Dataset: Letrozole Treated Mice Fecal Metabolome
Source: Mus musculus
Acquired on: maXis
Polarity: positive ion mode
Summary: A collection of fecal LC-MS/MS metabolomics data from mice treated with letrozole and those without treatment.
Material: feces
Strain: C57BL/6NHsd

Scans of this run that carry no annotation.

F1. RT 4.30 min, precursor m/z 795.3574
big peaks (over 50%): 559.2054
mid-size peaks (15 to 50%): 295.0584 337.1024 560.1984
small peaks (up to 15%): 149.0596 412.1600 531.1901 559.1501 561.2155 795.3505

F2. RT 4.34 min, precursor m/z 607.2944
big peaks (over 50%): 204.0836 317.1650
mid-size peaks (15 to 50%): 116.0675 120.0778 205.0843 263.1339 264.1336 337.1079 345.1592 607.3012

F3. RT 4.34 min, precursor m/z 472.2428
big peaks (over 50%): 180.0988
mid-size peaks (15 to 50%): 303.1681
small peaks (up to 15%): 124.0749 138.0876 143.0852 180.1421 181.1003 182.1022 294.0497 347.1627

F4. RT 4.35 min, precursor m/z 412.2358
big peaks (over 50%): 177.0512
mid-size peaks (15 to 50%): 145.0227 147.0406
small peaks (up to 15%): 84.0762 119.0476 148.0424 149.0575 151.1096 178.0583 235.1442

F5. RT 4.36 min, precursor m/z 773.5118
big peaks (over 50%): 773.5125
mid-size peaks (15 to 50%): 463.1814
small peaks (up to 15%): 157.0900 254.1432 263.1328 270.1758 337.1091 369.2079 433.1638 464.1803

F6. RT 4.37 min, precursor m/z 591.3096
big peaks (over 50%): 343.1605 344.1695
mid-size peaks (15 to 50%): 337.0963 467.2392 468.2413
small peaks (up to 15%): 267.1269 299.1556 365.1303 458.2313 466.2354

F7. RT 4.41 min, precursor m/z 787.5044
big peaks (over 50%): 787.5065
mid-size peaks (15 to 50%): 369.2196 785.4089
small peaks (up to 15%): 214.1503 337.0990 365.1270 397.1763 439.1691 463.1794 772.3886

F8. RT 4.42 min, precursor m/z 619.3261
big peaks (over 50%): 250.1040
mid-size peaks (15 to 50%): 363.1901 391.1840
small peaks (up to 15%): 120.0772 229.1528 251.1071 311.1584 365.1358 366.1433 492.2310

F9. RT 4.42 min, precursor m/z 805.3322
big peaks (over 50%): 463.1795
mid-size peaks (15 to 50%): 229.1552 337.1077 464.1799
small peaks (up to 15%): 265.1579 463.2397 494.2260 531.2598 541.2205 653.3254

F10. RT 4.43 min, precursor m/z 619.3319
big peaks (over 50%): 250.1058
mid-size peaks (15 to 50%): 251.1097 337.1009 363.1918 365.1338 391.1825 616.3206
small peaks (up to 15%): 251.1720 364.1844 417.1938

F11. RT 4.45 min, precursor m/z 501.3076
big peaks (over 50%): 217.1652 245.1615
mid-size peaks (15 to 50%): 98.0929 116.0638 134.0918 180.0963 218.1721 229.1511 246.1629 273.1564

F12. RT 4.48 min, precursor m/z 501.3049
big peaks (over 50%): 217.1665 245.1622
mid-size peaks (15 to 50%): 98.0914 116.0660 134.0923 246.1654 273.1579
small peaks (up to 15%): 132.0785 218.1686 229.1496

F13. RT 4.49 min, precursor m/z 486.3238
big peaks (over 50%): 233.1626
mid-size peaks (15 to 50%): 109.0960 116.0661 120.0783 201.0388 261.1577
small peaks (up to 15%): 86.0910 165.1248 195.1428 227.0307

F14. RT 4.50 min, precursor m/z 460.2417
big peaks (over 50%): 120.0766 170.1127
mid-size peaks (15 to 50%): 116.0672 138.0505 180.0932 198.1103 228.0458 263.1313
small peaks (up to 15%): 147.1090 284.1716

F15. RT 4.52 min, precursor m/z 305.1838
big peaks (over 50%): 180.0995
mid-size peaks (15 to 50%): 120.0756 121.0861 162.0863
small peaks (up to 15%): 89.0188 91.0537 107.0832 157.0954 181.1030 182.1013

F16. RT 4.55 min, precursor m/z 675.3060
big peaks (over 50%): 365.1350 383.1264
mid-size peaks (15 to 50%): 163.0717 180.0990 337.1016 384.1297
small peaks (up to 15%): 149.0560 164.0757 181.1021 470.2628

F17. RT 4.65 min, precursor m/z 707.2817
big peaks (over 50%): 365.1349
mid-size peaks (15 to 50%): 366.1351
small peaks (up to 15%): 163.0718 180.0975 249.0697 263.1386 337.1009 365.1920 367.1378 475.1553

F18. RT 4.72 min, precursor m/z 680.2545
big peaks (over 50%): 337.1031 365.1339
mid-size peaks (15 to 50%): 366.1380
small peaks (up to 15%): 338.1034 367.1400

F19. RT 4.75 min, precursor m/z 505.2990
big peaks (over 50%): 433.2749 505.2967
mid-size peaks (15 to 50%): 434.2808
small peaks (up to 15%): 149.0602 179.1116 225.0587 299.1950 343.0731 435.2725 443.2173

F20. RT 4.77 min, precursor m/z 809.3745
big peaks (over 50%): 425.1745 573.2194 809.3701
mid-size peaks (15 to 50%): 237.1605 263.1363 574.2267
small peaks (up to 15%): 294.0456 337.0647 537.2025 547.2355

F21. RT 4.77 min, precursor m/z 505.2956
big peaks (over 50%): 433.2754 505.2953
mid-size peaks (15 to 50%): 434.2864 447.1643
small peaks (up to 15%): 156.0938 175.0735 261.1041 272.1971 318.1429 321.1457

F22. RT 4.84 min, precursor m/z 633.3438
big peaks (over 50%): 264.1196
mid-size peaks (15 to 50%): 329.1435 337.1101 365.1318 377.2022 405.1995 447.1728
small peaks (up to 15%): 131.0654 263.1324 275.2148

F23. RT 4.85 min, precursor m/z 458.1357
big peaks (over 50%): 228.0447
mid-size peaks (15 to 50%): 229.0472 256.0375 315.0787
small peaks (up to 15%): 120.0759 145.0934 230.0441 274.0473 389.2466 456.3450

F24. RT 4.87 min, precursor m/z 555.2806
big peaks (over 50%): 116.0663 120.0771 162.0521 231.1104
mid-size peaks (15 to 50%): 232.1134 247.1435 275.1358 457.3263
small peaks (up to 15%): 134.0553 337.1031

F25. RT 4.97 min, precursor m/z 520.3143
big peaks (over 50%): 447.2919
mid-size peaks (15 to 50%): 448.2947 520.3160
small peaks (up to 15%): 449.2982

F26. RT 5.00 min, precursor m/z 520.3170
big peaks (over 50%): 447.2913
mid-size peaks (15 to 50%): 448.2946 520.3154
small peaks (up to 15%): 449.2958

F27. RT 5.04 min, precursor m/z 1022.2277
big peaks (over 50%): 373.2712 391.2816 817.5800
mid-size peaks (15 to 50%): 355.2610 374.2735 392.2857 409.2929 818.5836
small peaks (up to 15%): 356.2636 819.5867

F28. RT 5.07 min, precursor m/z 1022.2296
big peaks (over 50%): 373.2717 391.2850 817.5800
mid-size peaks (15 to 50%): 355.2592 356.2652 374.2788 392.2830 818.5870 819.5771
small peaks (up to 15%): 409.2942

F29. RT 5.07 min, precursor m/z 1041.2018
big peaks (over 50%): 836.5558 837.0570
mid-size peaks (15 to 50%): 373.2706 431.2737 837.5534 838.0583
small peaks (up to 15%): 632.4146 632.9142 838.5607 839.5683

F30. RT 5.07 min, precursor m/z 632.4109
big peaks (over 50%): 632.4088
mid-size peaks (15 to 50%): 355.2628 373.2733
small peaks (up to 15%): 337.1021 356.2644 374.2722 431.2716 605.8997 614.4019 614.9139

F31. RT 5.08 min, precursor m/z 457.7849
big peaks (over 50%): 355.2603 410.2553 437.2680 447.2372
mid-size peaks (15 to 50%): 411.2202 419.2633 428.2652 446.2729 446.7768 448.2449

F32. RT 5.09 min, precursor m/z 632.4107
big peaks (over 50%): 632.4091
mid-size peaks (15 to 50%): 355.2620 373.2680
small peaks (up to 15%): 337.1017 356.2583 370.1937 410.7610 431.2646 614.8954 629.3423

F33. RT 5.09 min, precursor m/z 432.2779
big peaks (over 50%): 432.2733
mid-size peaks (15 to 50%): 119.0820 131.0901 148.1146 159.1136 217.0701 224.0787 377.2282 403.2565 413.2426

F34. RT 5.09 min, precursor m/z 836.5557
big peaks (over 50%): 431.2749
mid-size peaks (15 to 50%): 373.2719 426.3180 432.2787
small peaks (up to 15%): 355.2605 374.2744 391.2828 427.3191 632.4070 632.9101

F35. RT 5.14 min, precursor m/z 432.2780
big peaks (over 50%): 432.2750
mid-size peaks (15 to 50%): 131.0807 145.0956 172.1191 199.1402 255.2094 303.1678 395.2358 396.2299 413.2611

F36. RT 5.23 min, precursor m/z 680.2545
big peaks (over 50%): 365.1338
mid-size peaks (15 to 50%): 337.1019 366.1395
small peaks (up to 15%): 338.1055 367.1380

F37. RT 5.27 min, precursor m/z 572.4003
big peaks (over 50%): 131.0666
mid-size peaks (15 to 50%): 103.0712 132.0701 337.1013 366.1481
small peaks (up to 15%): 117.0883 164.9171 189.1100 227.1006 445.2246

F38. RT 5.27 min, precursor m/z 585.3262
big peaks (over 50%): 216.0980 329.1823
mid-size peaks (15 to 50%): 217.1069 330.1887 357.1730 358.1830
small peaks (up to 15%): 213.1078 284.1650 337.1051 583.3347

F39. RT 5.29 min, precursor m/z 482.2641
big peaks (over 50%): 176.1042 289.1891
mid-size peaks (15 to 50%): 132.0751 158.0934 177.1068 188.1412 245.1630
small peaks (up to 15%): 86.0919 160.0704 169.1306

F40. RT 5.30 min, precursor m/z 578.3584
big peaks (over 50%): 505.3334 578.3602
mid-size peaks (15 to 50%): 506.3363
small peaks (up to 15%): 267.1244 289.1867 337.1028 365.1350 505.4203 507.3401

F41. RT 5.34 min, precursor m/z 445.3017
big peaks (over 50%): 445.2999
mid-size peaks (15 to 50%): 153.0969 427.2447
small peaks (up to 15%): 81.0657 123.1134 147.1130 170.0930 244.1387 427.2930 428.2453

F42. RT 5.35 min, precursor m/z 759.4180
big peaks (over 50%): 445.3015
mid-size peaks (15 to 50%): 446.3030
small peaks (up to 15%): 337.1006 445.2325 447.3072

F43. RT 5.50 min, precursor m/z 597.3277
big peaks (over 50%): 180.0980 238.0811
mid-size peaks (15 to 50%): 210.0891 337.1015 369.1766
small peaks (up to 15%): 239.0860 256.0969 295.1797 323.1697 595.3602

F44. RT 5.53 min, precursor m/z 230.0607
big peaks (over 50%): 128.0579 215.0366 230.0591
mid-size peaks (15 to 50%): 145.0602 146.0158 161.0414 189.0320 214.0290 216.0378
small peaks (up to 15%): 115.0550

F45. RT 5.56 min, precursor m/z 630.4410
big peaks (over 50%): 131.0670
mid-size peaks (15 to 50%): 189.1071
small peaks (up to 15%): 103.0699 132.0677 168.0387 211.0946 233.1824 247.1540 337.1125 563.3770

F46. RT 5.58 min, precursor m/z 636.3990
big peaks (over 50%): 563.3725 636.4006
mid-size peaks (15 to 50%): 564.3804
small peaks (up to 15%): 116.0674 319.1855 323.1447 337.1029 345.1375 365.1308 565.3817

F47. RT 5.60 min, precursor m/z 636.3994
big peaks (over 50%): 563.3755 636.4019
mid-size peaks (15 to 50%): 564.3745
small peaks (up to 15%): 293.0994 319.1873 320.1995 337.0980 365.1315 439.3609 633.3450

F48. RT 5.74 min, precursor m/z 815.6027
big peaks (over 50%): 357.2769 369.2773 387.2872
mid-size peaks (15 to 50%): 337.2495 355.2632 358.2806 370.2808 373.2712 388.2896 391.2841

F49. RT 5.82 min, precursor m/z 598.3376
big peaks (over 50%): 162.0520 190.0474 208.0581
mid-size peaks (15 to 50%): 163.0550 180.0979
small peaks (up to 15%): 159.1178 181.1027 209.0576 338.1037 355.2590

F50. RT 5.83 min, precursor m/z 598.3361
big peaks (over 50%): 162.0511 190.0475 208.0585
mid-size peaks (15 to 50%): 163.0538 180.0969 355.2688
small peaks (up to 15%): 159.1170 161.1268 209.0554 337.1005

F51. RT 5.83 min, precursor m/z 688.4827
big peaks (over 50%): 131.0667
mid-size peaks (15 to 50%): 189.1114 337.1018
small peaks (up to 15%): 149.0562 175.1331 215.1352 279.2306 337.2347 371.2635 688.4812

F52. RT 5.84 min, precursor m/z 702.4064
big peaks (over 50%): 333.1788
mid-size peaks (15 to 50%): 334.1812
small peaks (up to 15%): 116.0645 163.0730 229.1489 287.1754 315.1661 365.1354 474.2588 587.3344

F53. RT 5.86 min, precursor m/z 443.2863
big peaks (over 50%): 443.2864
small peaks (up to 15%): 91.0516 153.0990 161.1308 163.1078 189.1269 235.1012 239.1732 369.2711 370.2773

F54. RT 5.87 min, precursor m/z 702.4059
big peaks (over 50%): 163.0705 333.1777
mid-size peaks (15 to 50%): 334.1822 337.2310 365.1339 587.3389
small peaks (up to 15%): 135.1130 229.1494 353.1979 474.2544

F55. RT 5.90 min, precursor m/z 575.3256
big peaks (over 50%): 271.1777 299.1726
small peaks (up to 15%): 158.0925 172.1106 206.1011 229.1498 272.1799 319.1796 365.1374 412.2606

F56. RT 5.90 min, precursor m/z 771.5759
big peaks (over 50%): 343.2585
mid-size peaks (15 to 50%): 293.2432 344.2641 357.2755
small peaks (up to 15%): 325.2502 333.2329 339.2690 358.2768 379.2480 381.1625

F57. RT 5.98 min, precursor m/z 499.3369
big peaks (over 50%): 499.3370
small peaks (up to 15%): 136.1164 191.1278 231.1713 240.0987 267.1557 335.1774 414.2499 481.3272 482.2978

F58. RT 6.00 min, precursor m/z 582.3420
big peaks (over 50%): 146.0564 337.1033
mid-size peaks (15 to 50%): 147.0612 174.0521 192.0615 338.1028
small peaks (up to 15%): 337.2465 355.2556 365.1339 580.3555

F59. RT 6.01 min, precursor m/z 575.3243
big peaks (over 50%): 271.1779
mid-size peaks (15 to 50%): 272.1808 299.1740 319.1805
small peaks (up to 15%): 158.0915 206.0986 229.1523 300.1754 365.1343 412.2607

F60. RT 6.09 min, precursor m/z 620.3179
big peaks (over 50%): 230.0394 620.3185
mid-size peaks (15 to 50%): 413.2665
small peaks (up to 15%): 208.0569 231.0430 305.2090 307.2236 337.0965 365.1374 414.2622
